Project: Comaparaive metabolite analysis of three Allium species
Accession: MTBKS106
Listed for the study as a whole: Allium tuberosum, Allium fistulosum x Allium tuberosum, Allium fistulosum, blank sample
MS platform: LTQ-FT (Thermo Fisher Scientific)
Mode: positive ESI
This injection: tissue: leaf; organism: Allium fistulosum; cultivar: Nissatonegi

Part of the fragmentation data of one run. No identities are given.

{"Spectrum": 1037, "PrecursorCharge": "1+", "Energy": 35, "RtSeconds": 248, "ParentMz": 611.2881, "mz": [195.104,366.268,397.267,398.269,399.356,437.339,448.226,449.237,450.209,578.312], "relInt": [12,12,40,100,15,14,44,97,19,27]}

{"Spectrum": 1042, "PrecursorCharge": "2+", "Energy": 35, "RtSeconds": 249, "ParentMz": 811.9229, "mz": [666.390,680.257,681.044,722.851,736.962,738.033,788.590,793.692,802.242,1165.558], "relInt": [7,38,14,9,100,7,20,9,6,14]}

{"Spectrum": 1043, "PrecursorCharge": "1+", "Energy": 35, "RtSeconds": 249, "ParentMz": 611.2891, "mz": [195.102,366.326,397.351,398.255,399.159,437.171,448.172,449.210,450.210,578.316], "relInt": [14,14,56,86,29,17,47,100,35,32]}

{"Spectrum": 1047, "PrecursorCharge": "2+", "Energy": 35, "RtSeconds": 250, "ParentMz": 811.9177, "mz": [666.263,680.318,681.064,722.858,736.840,737.594,788.535,793.711,802.261,1165.541], "relInt": [12,41,18,12,100,40,22,11,10,20]}

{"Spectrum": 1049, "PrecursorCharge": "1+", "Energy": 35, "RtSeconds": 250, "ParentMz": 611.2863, "mz": [195.047,366.237,397.286,398.279,399.286,437.285,448.243,449.259,450.276,578.310], "relInt": [11,12,39,86,15,12,38,100,16,29]}

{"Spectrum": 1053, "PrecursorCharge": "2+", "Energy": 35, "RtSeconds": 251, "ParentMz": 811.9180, "mz": [666.258,679.897,680.543,722.830,736.430,737.063,737.971,788.370,789.046,1165.554], "relInt": [12,11,48,13,18,100,10,14,10,18]}

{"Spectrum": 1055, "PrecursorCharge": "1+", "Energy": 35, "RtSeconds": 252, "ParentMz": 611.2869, "mz": [195.109,366.215,397.365,398.296,399.364,437.154,448.229,449.251,450.199,578.317], "relInt": [12,9,43,82,15,14,40,100,21,24]}

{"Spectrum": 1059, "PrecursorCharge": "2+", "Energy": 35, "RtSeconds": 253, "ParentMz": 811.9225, "mz": [666.293,680.271,680.912,723.030,736.765,737.520,788.617,794.097,802.244,1165.510], "relInt": [10,50,18,16,100,45,24,10,14,19]}

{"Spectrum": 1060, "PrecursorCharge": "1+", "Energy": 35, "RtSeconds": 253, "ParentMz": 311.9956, "mz": [176.975,203.960,206.044,211.160,246.078,247.043,248.042,249.077,269.865,283.936], "relInt": [4,17,8,5,54,12,29,4,47,100]}

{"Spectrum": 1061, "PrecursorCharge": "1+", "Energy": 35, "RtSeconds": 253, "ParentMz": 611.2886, "mz": [195.092,366.221,397.244,398.272,399.256,437.155,448.186,449.196,450.206,578.336], "relInt": [13,10,39,89,17,14,45,100,18,23]}

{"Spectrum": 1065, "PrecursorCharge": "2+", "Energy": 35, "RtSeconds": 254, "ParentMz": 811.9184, "mz": [666.223,680.271,681.065,723.203,736.796,737.514,788.567,1066.466,1164.547,1165.521], "relInt": [13,52,22,19,100,48,23,9,10,23]}

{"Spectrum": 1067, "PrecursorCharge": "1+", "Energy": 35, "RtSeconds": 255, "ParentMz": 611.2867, "mz": [195.177,397.255,398.288,399.195,437.165,448.252,449.226,450.265,578.270,579.392], "relInt": [11,46,87,19,14,42,100,29,30,13]}
